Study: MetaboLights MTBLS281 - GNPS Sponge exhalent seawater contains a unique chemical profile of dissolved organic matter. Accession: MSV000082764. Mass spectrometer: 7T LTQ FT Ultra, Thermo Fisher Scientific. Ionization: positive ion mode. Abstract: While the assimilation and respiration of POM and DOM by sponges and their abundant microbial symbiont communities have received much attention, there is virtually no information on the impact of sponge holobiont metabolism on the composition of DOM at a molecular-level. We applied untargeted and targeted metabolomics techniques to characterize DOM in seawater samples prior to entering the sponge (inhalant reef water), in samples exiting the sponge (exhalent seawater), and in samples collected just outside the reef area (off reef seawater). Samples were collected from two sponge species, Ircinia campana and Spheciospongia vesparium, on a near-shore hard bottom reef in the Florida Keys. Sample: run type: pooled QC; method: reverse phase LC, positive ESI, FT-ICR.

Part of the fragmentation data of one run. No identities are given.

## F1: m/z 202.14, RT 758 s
(83.9529; 21)
(123.9930; 24)
(125.9106; 29)
(141.9604; 31)
(156.0786; 58)
(158.9379; 11)
(160.1242; 45)
(160.8844; 12)
(170.0297; 999)
(174.1186; 66)
(175.0969; 18)
(184.0546; 122)
(185.0971; 43)
(187.1702; 32)

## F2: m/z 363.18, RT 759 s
(217.2351; 21)
(245.1187; 35)
(259.1283; 24)
(260.9550; 21)
(283.0522; 27)
(291.2166; 34)
(298.9869; 56)
(301.2411; 34)
(302.9693; 76)
(309.2362; 30)
(316.2814; 30)
(317.0748; 150)
(318.0872; 58)
(319.1239; 74)
(320.0542; 38)
(327.0517; 152)
(333.0605; 24)
(335.3015; 22)
(344.2002; 102)
(345.1530; 999)
(346.1128; 109)
(354.2503; 26)

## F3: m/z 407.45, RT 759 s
(246.1221; 57)
(279.0821; 34)
(280.1728; 43)
(315.2777; 32)
(319.2104; 47)
(327.1889; 39)
(329.1834; 51)
(343.1289; 78)
(345.1324; 37)
(346.2241; 47)
(347.0722; 52)
(348.0609; 36)
(353.0768; 37)
(361.0310; 153)
(362.1330; 86)
(363.0001; 73)
(371.0807; 175)
(372.2180; 60)
(375.1359; 52)
(379.2237; 39)
(389.0086; 999)
(390.0459; 348)

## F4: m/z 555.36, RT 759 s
(341.1740; 36)
(442.4630; 31)
(471.5641; 32)
(473.4274; 35)
(475.4542; 30)
(491.1602; 52)
(493.1127; 36)
(494.3305; 31)
(500.9964; 55)
(509.2802; 99)
(511.2219; 159)
(511.9994; 44)
(519.1329; 229)
(520.0818; 82)
(521.7415; 31)
(524.5056; 60)
(526.2012; 40)
(527.2998; 36)
(536.2803; 39)
(537.1294; 999)
(538.1425; 472)
(546.7093; 165)

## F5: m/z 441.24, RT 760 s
(313.1046; 55)
(351.8781; 27)
(352.9832; 27)
(359.2021; 30)
(360.9933; 37)
(377.7865; 27)
(379.1532; 57)
(381.2242; 62)
(381.9310; 34)
(387.1638; 65)
(395.2043; 138)
(396.2577; 77)
(397.2447; 134)
(398.2269; 33)
(398.9875; 39)
(405.1864; 285)
(406.0820; 61)
(407.2899; 30)
(413.0566; 57)
(422.2994; 119)
(423.1485; 999)
(424.1561; 235)

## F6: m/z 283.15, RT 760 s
(109.0409; 18)
(134.0569; 21)
(165.2105; 19)
(181.1708; 30)
(187.1227; 20)
(210.9897; 41)
(213.0817; 28)
(215.0763; 19)
(219.1848; 20)
(223.2512; 59)
(235.0854; 18)
(237.1423; 170)
(238.1028; 30)
(239.1044; 59)
(241.0608; 26)
(247.1166; 149)
(251.0646; 22)
(254.9974; 83)
(264.0494; 32)
(265.0228; 999)
(266.0956; 62)
(271.2729; 21)

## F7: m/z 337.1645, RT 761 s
(210.2599; 19)
(233.1118; 27)
(245.1697; 24)
(259.1666; 19)
(263.1480; 40)
(273.0050; 46)
(274.2435; 24)
(275.1464; 46)
(277.0710; 38)
(281.3426; 32)
(283.0427; 18)
(286.9442; 20)
(290.9948; 156)
(292.0231; 72)
(293.1210; 56)
(293.9854; 24)
(301.0703; 189)
(305.3268; 21)
(309.0370; 40)
(318.1915; 28)
(319.0529; 999)
(320.0744; 130)

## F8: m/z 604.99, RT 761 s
(424.2561; 35)
(523.3119; 44)
(541.0814; 58)
(542.0515; 47)
(543.1017; 139)
(544.1773; 86)
(551.2826; 94)
(557.3220; 40)
(559.2403; 104)
(560.4002; 135)
(561.1428; 135)
(568.1548; 151)
(569.0917; 283)
(570.0620; 47)
(573.3359; 55)
(576.0394; 40)
(577.2647; 38)
(586.0871; 898)
(587.0618; 999)
(587.9741; 126)
(595.1628; 72)
(595.6730; 133)

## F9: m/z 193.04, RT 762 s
(109.0454; 33)
(118.9650; 55)
(120.1359; 16)
(121.0300; 20)
(124.9155; 16)
(131.0682; 19)
(132.9384; 116)
(134.0585; 19)
(134.9875; 33)
(137.1121; 52)
(147.0658; 147)
(148.1170; 28)
(149.1252; 21)
(150.0492; 23)
(151.0027; 171)
(152.0372; 105)
(162.0900; 15)
(164.0980; 46)
(164.9698; 134)
(173.8952; 66)
(175.0347; 999)
(175.9438; 51)

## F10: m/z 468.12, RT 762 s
(248.2421; 29)
(280.2629; 131)
(322.2613; 165)
(340.1786; 999)
(386.1471; 51)
(404.1837; 31)
(405.0872; 75)
(406.3568; 34)
(408.2258; 47)
(415.0629; 42)
(421.1118; 77)
(422.3543; 48)
(423.1018; 94)
(424.1499; 105)
(431.0842; 97)
(432.2531; 162)
(432.9799; 98)
(436.0750; 32)
(440.0840; 30)
(449.1055; 391)
(450.0975; 771)
(451.1290; 172)

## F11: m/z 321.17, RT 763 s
(180.0195; 39)
(181.0590; 20)
(222.9136; 18)
(229.0925; 30)
(233.2055; 19)
(242.9548; 31)
(245.2120; 25)
(253.1995; 27)
(257.1762; 66)
(259.2244; 45)
(261.0592; 47)
(264.9602; 21)
(266.9677; 23)
(275.0314; 118)
(276.0855; 32)
(277.0524; 60)
(278.2112; 23)
(285.2118; 130)
(289.1429; 18)
(293.0501; 65)
(303.0877; 999)
(304.0977; 55)

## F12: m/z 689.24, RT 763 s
(310.2674; 68)
(469.2099; 77)
(526.5599; 118)
(562.2368; 73)
(581.1842; 60)
(584.9059; 61)
(608.3757; 60)
(625.4203; 56)
(626.7914; 59)
(627.4883; 98)
(635.8179; 88)
(644.1779; 93)
(645.3128; 127)
(652.3259; 105)
(652.9793; 99)
(653.5216; 159)
(670.3109; 251)
(671.1809; 999)
(672.2958; 173)
(679.1172; 69)
(679.8127; 91)
(680.6697; 173)

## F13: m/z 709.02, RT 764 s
(510.0931; 61)
(535.2630; 58)
(616.5540; 53)
(629.1176; 75)
(642.5585; 46)
(645.1004; 65)
(646.3560; 87)
(647.2481; 104)
(649.3729; 70)
(662.9905; 80)
(664.2636; 93)
(665.0811; 157)
(671.9810; 123)
(673.0681; 211)
(674.0975; 76)
(682.2241; 53)
(686.3116; 53)
(689.5927; 96)
(690.3297; 999)
(691.1399; 829)
(692.0427; 45)
(700.3896; 57)

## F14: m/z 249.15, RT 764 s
(137.0843; 28)
(145.0477; 37)
(153.0962; 33)
(159.0698; 25)
(160.9790; 34)
(163.0071; 31)
(175.1823; 29)
(179.0609; 48)
(185.0641; 17)
(187.1166; 45)
(189.0159; 98)
(190.1445; 19)
(190.9657; 31)
(193.1359; 29)
(203.0531; 200)
(204.9985; 90)
(206.1915; 29)
(207.0563; 119)
(213.0202; 72)
(221.0818; 90)
(230.9752; 999)
(232.0678; 65)

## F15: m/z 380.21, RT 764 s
(233.0398; 93)
(234.2976; 33)
(250.2207; 21)
(281.0950; 25)
(294.3123; 24)
(302.1676; 32)
(317.1910; 42)
(318.0173; 21)
(320.3020; 22)
(334.0393; 115)
(334.9059; 102)
(336.1508; 104)
(337.0981; 23)
(338.0264; 22)
(339.1273; 22)
(344.1157; 66)
(345.0947; 121)
(348.1529; 48)
(352.1580; 49)
(359.2307; 20)
(362.0897; 999)
(363.0157; 319)

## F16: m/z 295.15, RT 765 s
(124.0379; 12)
(179.1144; 19)
(213.0984; 14)
(217.0961; 27)
(218.1516; 12)
(231.2109; 49)
(233.0566; 13)
(235.0522; 67)
(237.0876; 20)
(239.1906; 15)
(248.2482; 27)
(249.0780; 105)
(250.3120; 24)
(251.0690; 43)
(259.0949; 117)
(260.2595; 16)
(263.0843; 27)
(265.1544; 12)
(267.1167; 51)
(276.1524; 63)
(277.0469; 999)
(277.9873; 50)

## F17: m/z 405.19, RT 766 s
(235.2057; 25)
(247.2533; 23)
(281.1409; 24)
(289.1898; 25)
(307.1602; 28)
(313.2411; 27)
(341.1450; 62)
(345.1376; 30)
(347.0219; 23)
(351.0414; 33)
(357.0625; 33)
(359.0818; 192)
(360.1510; 77)
(361.1119; 76)
(369.1819; 189)
(370.1301; 40)
(373.2117; 42)
(377.1874; 37)
(378.0201; 26)
(386.2771; 156)
(387.1718; 999)
(388.1184; 122)

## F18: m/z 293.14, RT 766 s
(166.1177; 26)
(175.1593; 23)
(176.9587; 27)
(206.8996; 28)
(215.0471; 29)
(222.2402; 20)
(229.2707; 40)
(231.0541; 68)
(232.0406; 23)
(233.1511; 68)
(235.1362; 21)
(247.0922; 137)
(248.1248; 52)
(249.0890; 70)
(251.1415; 46)
(257.0679; 87)
(261.1176; 30)
(265.0685; 94)
(272.9888; 25)
(274.2458; 86)
(275.0739; 999)
(276.1305; 71)

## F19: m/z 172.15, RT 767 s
(56.9933; 11)
(71.9679; 135)
(72.9457; 86)
(86.0381; 11)
(88.0622; 36)
(88.9206; 999)
(89.9238; 581)
(112.0077; 24)
(112.9913; 51)
(125.9707; 61)
(130.0433; 82)
(130.9047; 40)
(136.0091; 12)
(153.9688; 204)
(155.0219; 67)

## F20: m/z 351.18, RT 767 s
(205.1301; 19)
(216.9781; 20)
(231.0904; 20)
(247.1613; 21)
(255.0963; 21)
(258.9745; 27)
(271.2654; 22)
(277.0879; 23)
(287.0423; 73)
(289.1259; 41)
(291.0534; 59)
(304.2007; 28)
(305.1422; 154)
(306.0860; 73)
(307.0710; 63)
(315.0987; 181)
(319.2061; 38)
(321.1844; 19)
(323.2087; 34)
(332.2323; 110)
(333.1099; 999)
(334.1010; 110)

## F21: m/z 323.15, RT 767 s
(217.0157; 17)
(231.0870; 25)
(237.0230; 34)
(245.1370; 30)
(247.1420; 16)
(249.1948; 24)
(253.1148; 22)
(259.0242; 56)
(261.2469; 32)
(263.0041; 31)
(265.1180; 27)
(269.1993; 20)
(277.1288; 111)
(278.1243; 32)
(279.2144; 47)
(280.1623; 21)
(281.0995; 30)
(287.0813; 144)
(291.0467; 31)
(295.0371; 50)
(305.0885; 999)
(305.9670; 40)

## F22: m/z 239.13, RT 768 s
(97.1042; 20)
(123.0950; 20)
(132.9855; 25)
(137.0551; 27)
(153.0122; 54)
(155.0747; 24)
(161.1707; 43)
(164.9149; 39)
(169.1238; 22)
(175.0477; 34)
(177.1727; 43)
(179.0940; 99)
(180.1039; 29)
(181.0996; 28)
(193.1122; 116)
(195.0087; 67)
(197.0686; 141)
(203.2027; 119)
(207.0730; 33)
(211.1740; 105)
(221.0189; 999)
(222.1308; 59)

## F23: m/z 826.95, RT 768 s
(398.2348; 30)
(484.9021; 41)
(571.1379; 35)
(573.3868; 33)
(634.3339; 35)
(654.9484; 31)
(671.3555; 35)
(746.6965; 64)
(754.5045; 31)
(756.3766; 33)
(764.3325; 61)
(773.1873; 79)
(782.4028; 140)
(783.3043; 155)
(789.9723; 66)
(790.6219; 86)
(791.2719; 89)
(808.2809; 999)
(809.1731; 216)
(810.2767; 39)
(817.3837; 149)
(818.4686; 33)

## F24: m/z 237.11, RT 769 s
(135.0249; 30)
(149.0818; 28)
(151.0035; 25)
(151.9642; 31)
(153.1098; 51)
(163.0773; 41)
(172.9213; 57)
(175.0990; 42)
(177.0814; 95)
(178.0389; 25)
(178.9804; 125)
(181.0520; 62)
(191.0714; 194)
(192.1053; 39)
(192.9366; 64)
(195.0588; 79)
(201.0730; 50)
(208.9967; 129)
(218.2374; 36)
(219.0469; 999)
(220.0206; 71)
(222.1335; 35)

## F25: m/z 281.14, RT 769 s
(134.9447; 26)
(171.1469; 21)
(201.0421; 26)
(203.1633; 28)
(207.1103; 40)
(217.1135; 51)
(219.1329; 21)
(220.0497; 24)
(221.0189; 61)
(222.0977; 21)
(222.9989; 36)
(225.0284; 24)
(234.2268; 26)
(235.1018; 128)
(239.1816; 69)
(245.0378; 114)
(248.8778; 30)
(253.1174; 60)
(262.3020; 101)
(263.0971; 999)
(264.0316; 77)
(281.1441; 36)

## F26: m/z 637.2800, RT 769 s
(398.4073; 36)
(461.4101; 32)
(484.1172; 78)
(525.0078; 31)
(539.0908; 35)
(541.3692; 40)
(575.3539; 61)
(583.3145; 41)
(589.1605; 50)
(593.1844; 84)
(594.1827; 53)
(601.2043; 217)
(602.2043; 92)
(604.8207; 32)
(607.3242; 33)
(614.3882; 37)
(618.3827; 154)
(619.1783; 999)
(620.0568; 240)
(621.8471; 34)
(622.8643; 55)
(627.6877; 82)

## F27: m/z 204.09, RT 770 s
(83.9501; 17)
(125.9075; 588)
(138.0533; 85)
(141.8952; 18)
(144.0256; 39)
(145.9362; 23)
(148.0916; 40)
(154.1622; 15)
(157.9370; 37)
(160.1842; 23)
(161.1268; 12)
(161.9897; 81)
(167.9841; 312)
(171.9771; 30)
(175.1188; 19)
(176.1233; 113)
(185.9758; 999)
(187.1119; 41)
(189.0905; 35)

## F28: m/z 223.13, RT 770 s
(135.1765; 21)
(138.9875; 27)
(147.0193; 16)
(147.9429; 27)
(148.9408; 26)
(153.0295; 22)
(159.1753; 27)
(161.0700; 19)
(163.0900; 96)
(164.9054; 52)
(166.0020; 17)
(166.9547; 25)
(177.0427; 124)
(178.1069; 19)
(179.1196; 34)
(181.0334; 63)
(187.1210; 48)
(191.2016; 18)
(195.1591; 85)
(204.1490; 27)
(205.0452; 999)
(206.1900; 48)

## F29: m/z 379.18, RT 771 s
(272.9815; 22)
(279.1847; 20)
(287.1440; 19)
(291.1821; 29)
(292.2173; 35)
(299.2862; 25)
(301.0425; 18)
(315.0114; 54)
(317.1988; 42)
(319.1100; 48)
(325.1392; 32)
(331.0456; 20)
(333.0308; 132)
(334.0249; 27)
(335.2035; 107)
(342.2092; 29)
(343.0165; 110)
(344.0014; 29)
(351.0380; 27)
(360.2003; 139)
(361.0912; 999)
(362.0637; 132)

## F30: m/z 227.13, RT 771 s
(111.0466; 17)
(121.0874; 20)
(125.8909; 29)
(139.0508; 35)
(140.9663; 20)
(142.9497; 23)
(153.1909; 53)
(154.0677; 22)
(166.1731; 20)
(167.1449; 64)
(168.1236; 38)
(169.0458; 103)
(171.1464; 22)
(181.0331; 467)
(183.1328; 52)
(185.1677; 30)
(191.1039; 110)
(195.0607; 26)
(199.1440; 129)
(209.0083; 999)
(210.0209; 62)
(211.9014; 40)

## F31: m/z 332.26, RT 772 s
(164.1641; 27)
(166.1689; 134)
(178.1609; 34)
(222.0968; 24)
(231.1373; 34)
(244.1447; 31)
(261.1297; 24)
(267.9509; 32)
(269.2861; 27)
(272.0665; 67)
(274.2957; 34)
(286.1571; 133)
(287.0688; 148)
(288.2625; 377)
(290.1087; 44)
(296.1535; 59)
(296.9810; 43)
(300.0502; 41)
(304.3342; 44)
(313.3549; 171)
(314.1824; 999)
(315.0924; 235)

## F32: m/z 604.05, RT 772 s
(225.9121; 120)
(441.2581; 82)
(458.2536; 156)
(459.0919; 269)
(465.0553; 47)
(475.4596; 45)
(476.2845; 542)
(480.3858; 58)
(516.4883; 43)
(523.2266; 72)
(541.2673; 74)
(541.9893; 64)
(558.1113; 58)
(558.9501; 173)
(560.3412; 91)
(567.2326; 99)
(567.9666; 101)
(568.5240; 84)
(585.2196; 756)
(586.1496; 999)
(587.2134; 142)
(595.0077; 48)

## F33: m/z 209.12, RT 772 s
(95.0136; 31)
(107.0959; 12)
(108.8791; 49)
(121.0461; 42)
(126.9985; 26)
(131.0467; 15)
(133.1477; 13)
(134.9205; 28)
(137.0569; 13)
(145.0195; 13)
(146.9821; 28)
(148.9876; 147)
(151.0377; 77)
(152.9919; 15)
(162.9803; 128)
(164.9552; 70)
(166.9687; 87)
(173.1886; 51)
(181.1304; 77)
(191.0076; 999)
(192.0555; 26)
(194.0250; 14)

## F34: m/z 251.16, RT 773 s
(130.1001; 42)
(136.9581; 20)
(147.1183; 15)
(152.9372; 27)
(167.0464; 16)
(173.1424; 24)
(175.0746; 17)
(177.0368; 24)
(187.1390; 55)
(189.1322; 92)
(191.0580; 72)
(193.0328; 39)
(205.1054; 114)
(206.0338; 25)
(207.0792; 34)
(209.1349; 44)
(215.1102; 142)
(219.0855; 44)
(220.9765; 19)
(223.0652; 85)
(233.0574; 999)
(234.1095; 20)

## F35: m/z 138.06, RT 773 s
(68.9206; 42)
(82.9825; 20)
(83.9604; 23)
(93.0244; 31)
(94.0028; 43)
(94.9917; 69)
(95.9118; 999)
(96.9077; 346)
(110.0353; 371)
(120.0254; 374)
(121.0226; 31)

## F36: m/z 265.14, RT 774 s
(149.0871; 20)
(159.1927; 23)
(167.0354; 31)
(177.0843; 24)
(187.0659; 23)
(191.0398; 41)
(193.1733; 21)
(201.1019; 65)
(203.1154; 40)
(205.0512; 152)
(207.1585; 27)
(209.1240; 56)
(219.1351; 187)
(220.1288; 24)
(221.0548; 65)
(222.0811; 28)
(222.9860; 93)
(229.0376; 73)
(232.9888; 58)
(236.9298; 151)
(246.9920; 999)
(247.9067; 44)

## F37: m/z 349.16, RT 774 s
(175.1189; 44)
(231.1464; 22)
(239.1584; 28)
(249.1769; 22)
(261.1762; 19)
(269.2082; 21)
(271.1951; 31)
(275.1265; 20)
(284.9985; 55)
(287.1960; 48)
(289.2156; 44)
(295.0962; 30)
(303.1164; 174)
(304.1098; 68)
(305.1058; 52)
(307.0371; 39)
(313.1575; 177)
(317.0587; 22)
(321.2076; 31)
(330.1961; 118)
(331.0858; 999)
(332.1225; 80)

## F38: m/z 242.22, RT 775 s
(71.9130; 41)
(97.9800; 33)
(140.0219; 615)
(142.1301; 27)
(154.0377; 689)
(168.0676; 98)
(182.0886; 40)
(196.0588; 134)
(197.1703; 30)
(198.1274; 40)
(199.1905; 19)
(200.0616; 70)
(200.9259; 38)
(206.0274; 30)
(210.1393; 362)
(213.1693; 16)
(214.2319; 124)
(223.1141; 30)
(224.0938; 999)
(225.0069; 508)
(226.2627; 30)
(227.1353; 36)

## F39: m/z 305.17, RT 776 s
(173.1324; 22)
(199.2091; 28)
(205.0599; 22)
(213.0544; 21)
(227.0179; 21)
(231.0849; 39)
(240.9716; 64)
(242.9266; 39)
(244.0170; 20)
(245.1178; 83)
(247.1534; 36)
(251.1744; 22)
(259.0052; 168)
(261.1168; 33)
(262.0061; 28)
(263.1664; 27)
(269.0391; 130)
(273.0415; 23)
(277.1401; 44)
(286.2413; 127)
(287.0503; 999)
(288.0123; 97)

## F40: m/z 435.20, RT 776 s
(289.1632; 44)
(313.1960; 27)
(343.1641; 30)
(347.0932; 26)
(352.8877; 38)
(357.2159; 30)
(361.2330; 42)
(371.1200; 95)
(372.3120; 29)
(373.1940; 34)
(375.3247; 47)
(381.1679; 31)
(389.1836; 140)
(390.1630; 66)
(391.2364; 93)
(399.1192; 165)
(400.1100; 26)
(403.1951; 65)
(405.2214; 30)
(416.2315; 280)
(417.1378; 999)
(418.2437; 179)

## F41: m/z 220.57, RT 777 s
(126.0143; 41)
(134.9450; 48)
(137.0150; 42)
(158.9821; 59)
(159.9138; 49)
(160.9620; 155)
(162.9097; 70)
(164.0953; 42)
(165.0424; 48)
(174.0696; 126)
(175.0271; 151)
(176.1110; 96)
(176.9687; 100)
(178.0606; 155)
(179.0850; 220)
(188.0824; 70)
(188.8473; 44)
(192.1073; 231)
(193.1042; 226)
(202.0703; 999)
(203.0147; 764)
(204.1458; 258)

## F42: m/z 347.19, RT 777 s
(156.0973; 59)
(173.0123; 34)
(174.0890; 557)
(214.1698; 574)
(247.1618; 31)
(255.2421; 25)
(257.0679; 25)
(269.2484; 38)
(273.1086; 32)
(275.0060; 29)
(283.2287; 82)
(285.2449; 30)
(287.1189; 57)
(301.1472; 143)
(302.1224; 25)
(303.0835; 46)
(305.0768; 43)
(311.1053; 173)
(315.0754; 37)
(319.1067; 54)
(329.0603; 999)
(330.1705; 81)

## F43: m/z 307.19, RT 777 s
(172.9498; 19)
(182.9858; 53)
(184.9681; 125)
(187.0158; 22)
(221.0695; 25)
(223.1112; 25)
(231.0618; 19)
(243.1446; 22)
(245.0788; 38)
(247.0742; 82)
(248.1258; 28)
(261.1112; 143)
(262.0524; 44)
(263.1345; 80)
(265.2864; 22)
(271.1080; 91)
(275.1595; 41)
(277.0507; 111)
(279.1398; 55)
(288.1942; 85)
(289.0622; 999)
(290.0710; 82)

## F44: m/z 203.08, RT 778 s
(147.0856; 16)
(157.0464; 58)
(159.0144; 154)
(160.9956; 36)
(162.1482; 11)
(175.0429; 67)
(184.9213; 999)
(186.0829; 10)

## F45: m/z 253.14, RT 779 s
(124.8697; 22)
(135.1433; 20)
(154.9488; 21)
(175.0979; 22)
(177.1273; 25)
(191.0772; 19)
(193.0862; 92)
(195.0678; 54)
(197.1181; 41)
(207.0776; 164)
(208.0292; 21)
(209.0552; 61)
(210.0009; 19)
(211.0408; 42)
(217.0752; 114)
(220.9280; 33)
(224.0607; 18)
(225.0734; 60)
(233.1653; 29)
(234.1279; 28)
(235.0083; 999)
(236.1350; 42)

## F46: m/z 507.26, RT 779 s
(292.8475; 29)
(342.3424; 25)
(379.1804; 24)
(400.9022; 36)
(425.2852; 42)
(427.3264; 24)
(443.3551; 26)
(445.2314; 67)
(446.2714; 38)
(447.2063; 36)
(459.2680; 26)
(461.1815; 67)
(462.3079; 47)
(463.3178; 67)
(471.0352; 252)
(472.1716; 91)
(479.0622; 33)
(488.1944; 62)
(489.0579; 999)
(490.0366; 222)
(497.9561; 59)
(498.7186; 31)

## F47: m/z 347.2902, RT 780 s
(114.0770; 20)
(137.9840; 20)
(156.0738; 113)
(157.0707; 62)
(174.0779; 941)
(175.1006; 340)
(214.1426; 999)
(215.1632; 578)
(220.9618; 10)
(285.1278; 11)
(288.2299; 13)
(302.0843; 43)
(303.1110; 36)
(304.1687; 13)
(304.9462; 11)
(312.1356; 33)
(315.9008; 12)
(320.0750; 14)
(330.1346; 250)
(331.1259; 70)

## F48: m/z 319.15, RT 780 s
(201.0791; 19)
(211.1673; 14)
(223.0172; 21)
(235.0630; 16)
(237.1439; 15)
(241.1057; 23)
(245.0458; 27)
(255.2375; 57)
(257.2103; 23)
(259.0611; 52)
(261.1214; 24)
(263.1100; 22)
(265.2581; 21)
(273.1163; 122)
(274.2137; 22)
(275.0862; 70)
(277.1802; 40)
(283.0933; 124)
(287.0724; 25)
(291.1837; 67)
(301.1283; 999)
(301.9413; 69)

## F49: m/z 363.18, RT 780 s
(167.1474; 20)
(230.2278; 18)
(255.1668; 19)
(281.2833; 22)
(285.0016; 42)
(287.2139; 25)
(299.2057; 43)
(301.2524; 55)
(303.2099; 37)
(304.0629; 20)
(309.1881; 24)
(317.1588; 152)
(318.0565; 49)
(319.1697; 61)
(320.1776; 25)
(321.2672; 19)
(327.0802; 215)
(335.1479; 43)
(335.9778; 19)
(344.2515; 93)
(345.1489; 999)
(346.0845; 138)

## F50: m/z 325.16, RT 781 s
(171.0849; 26)
(211.8482; 18)
(213.0710; 19)
(217.1304; 19)
(223.2075; 24)
(237.1111; 14)
(245.1651; 15)
(247.1210; 17)
(261.1602; 36)
(265.0936; 43)
(266.1841; 27)
(268.0548; 355)
(269.1709; 520)
(279.0906; 104)
(280.0089; 22)
(281.1545; 32)
(283.1208; 64)
(288.9976; 112)
(292.9339; 34)
(297.2387; 68)
(307.0601; 999)
(308.0055; 72)

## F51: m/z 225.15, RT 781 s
(109.0322; 18)
(120.9873; 17)
(122.9585; 28)
(135.1165; 22)
(137.0323; 39)
(141.0244; 17)
(146.9359; 74)
(149.1967; 35)
(160.9762; 28)
(163.1458; 39)
(165.0161; 127)
(167.1416; 79)
(169.0598; 20)
(179.0927; 429)
(181.0057; 68)
(183.1216; 48)
(189.0632; 88)
(193.2138; 31)
(197.0027; 80)
(206.1978; 45)
(207.0723; 999)
(208.0521; 32)

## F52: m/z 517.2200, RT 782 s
(243.2836; 35)
(327.0509; 30)
(371.1714; 180)
(389.2094; 808)
(390.1548; 127)
(436.1544; 41)
(443.2875; 36)
(455.3319; 56)
(457.2790; 31)
(463.0298; 48)
(471.1005; 69)
(472.1729; 68)
(473.2103; 133)
(481.1495; 235)
(482.0999; 38)
(484.5484; 33)
(485.2699; 34)
(488.9888; 39)
(499.0885; 999)
(500.1810; 186)
(507.5663; 41)
(508.2004; 46)

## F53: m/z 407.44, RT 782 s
(245.2532; 39)
(276.1435; 20)
(280.2407; 27)
(325.1406; 26)
(329.1843; 23)
(333.1279; 23)
(343.1713; 42)
(344.0184; 37)
(345.2937; 37)
(346.1841; 25)
(347.2845; 35)
(348.3453; 30)
(361.0285; 144)
(362.1637; 36)
(363.2355; 48)
(364.0906; 30)
(371.1880; 114)
(372.1501; 31)
(389.0256; 999)
(390.1548; 239)
(390.9769; 19)
(399.2403; 25)

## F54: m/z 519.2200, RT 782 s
(313.0812; 22)
(360.9089; 31)
(390.2374; 111)
(391.2912; 24)
(433.3410; 26)
(437.2580; 44)
(455.0671; 28)
(457.1040; 65)
(457.9590; 30)
(459.0756; 31)
(465.1834; 41)
(473.1780; 107)
(474.0647; 66)
(475.2684; 188)
(483.1125; 191)
(484.1025; 28)
(487.1550; 35)
(491.1944; 31)
(500.3521; 141)
(501.1696; 999)
(502.0500; 230)
(510.4019; 23)

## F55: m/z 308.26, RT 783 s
(118.9685; 41)
(133.1283; 32)
(147.1707; 22)
(161.0343; 82)
(175.1820; 27)
(203.2434; 29)
(204.0994; 461)
(231.1588; 60)
(232.2508; 28)
(245.1711; 27)
(246.2068; 29)
(248.2057; 174)
(250.1402; 27)
(262.1377; 160)
(263.1648; 96)
(264.0795; 48)
(266.0576; 39)
(272.2152; 66)
(280.0815; 37)
(280.9706; 26)
(290.1689; 999)
(291.0126; 184)

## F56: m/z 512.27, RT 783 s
(173.0615; 144)
(349.1310; 151)
(363.2662; 45)
(367.0597; 179)
(431.1746; 91)
(433.1404; 41)
(440.0902; 51)
(447.7626; 49)
(449.1430; 129)
(450.2058; 104)
(451.0399; 45)
(462.4073; 87)
(466.1947; 63)
(467.2068; 82)
(468.1721; 94)
(475.9689; 117)
(477.1365; 999)
(480.0963; 87)
(480.9534; 100)
(493.5848; 139)
(494.1319; 982)
(494.9236; 844)

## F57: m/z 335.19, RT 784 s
(207.0337; 32)
(229.2381; 19)
(233.0094; 25)
(234.0911; 49)
(239.2579; 24)
(253.1933; 19)
(255.2209; 20)
(257.2133; 30)
(261.2100; 19)
(263.1041; 23)
(271.1171; 57)
(273.1869; 43)
(275.1388; 48)
(281.0622; 30)
(289.0671; 157)
(290.2021; 31)
(291.1043; 78)
(299.0880; 153)
(303.0832; 29)
(307.2011; 34)
(317.0447; 999)
(318.0101; 77)

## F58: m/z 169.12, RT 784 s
(86.8904; 12)
(95.0523; 10)
(97.9534; 10)
(98.9517; 24)
(108.9861; 223)
(109.9901; 28)
(110.9710; 69)
(113.0105; 24)
(123.1456; 41)
(125.0768; 26)
(127.0107; 86)
(128.0660; 22)
(138.1111; 10)
(138.9847; 23)
(140.1776; 19)
(140.9576; 53)
(151.0265; 999)
(151.9673; 44)

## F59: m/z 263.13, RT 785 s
(137.1446; 17)
(159.1633; 16)
(161.0283; 25)
(175.1154; 50)
(177.1283; 19)
(189.1603; 37)
(199.2360; 24)
(201.0810; 21)
(203.0259; 105)
(206.9680; 28)
(216.0593; 20)
(216.9793; 132)
(218.0599; 47)
(219.0156; 148)
(220.0018; 34)
(221.0104; 89)
(227.1582; 92)
(231.0229; 17)
(232.9844; 23)
(235.0572; 71)
(244.9806; 999)
(246.0767; 84)

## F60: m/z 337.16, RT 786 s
(245.1099; 23)
(247.1139; 17)
(257.1822; 19)
(258.8714; 17)
(263.1914; 20)
(264.8755; 19)
(273.1764; 30)
(275.1901; 19)
(277.0644; 44)
(279.0866; 35)
(280.8866; 18)
(283.0960; 17)
(291.1078; 163)
(292.1479; 35)
(293.0697; 28)
(295.0975; 44)
(301.1303; 152)
(304.8346; 26)
(309.1684; 18)
(318.0403; 21)
(319.0003; 999)
(320.2402; 68)

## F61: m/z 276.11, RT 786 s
(119.0970; 27)
(149.1498; 25)
(161.9934; 28)
(185.9760; 27)
(188.1534; 26)
(196.2336; 30)
(202.1480; 38)
(204.1584; 29)
(215.1562; 28)
(216.1955; 48)
(218.2155; 35)
(230.1703; 214)
(231.0494; 120)
(232.1935; 102)
(233.1809; 45)
(234.1423; 131)
(240.0379; 59)
(246.0660; 52)
(248.0945; 138)
(258.0468; 999)
(259.1491; 149)
(267.2034; 34)

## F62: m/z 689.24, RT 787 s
(240.0568; 49)
(282.2306; 49)
(524.4048; 61)
(553.3170; 60)
(561.6302; 65)
(610.0551; 65)
(617.2148; 52)
(625.8350; 77)
(634.4412; 49)
(643.2134; 55)
(644.1060; 54)
(644.9222; 76)
(651.4860; 45)
(652.3096; 155)
(653.2665; 272)
(654.2000; 50)
(662.3192; 56)
(664.9727; 57)
(670.2123; 425)
(671.0765; 999)
(672.1725; 61)
(679.6311; 148)

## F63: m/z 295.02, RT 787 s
(149.1092; 36)
(167.1476; 61)
(217.2140; 29)
(221.1672; 54)
(231.1811; 35)
(234.0887; 39)
(235.2234; 85)
(237.0714; 30)
(238.2353; 31)
(248.2248; 83)
(249.1214; 120)
(250.0533; 43)
(251.1143; 54)
(252.1760; 34)
(253.0112; 33)
(259.0981; 85)
(263.0003; 40)
(266.1418; 40)
(266.9413; 80)
(276.0936; 430)
(277.0020; 999)
(277.9695; 45)
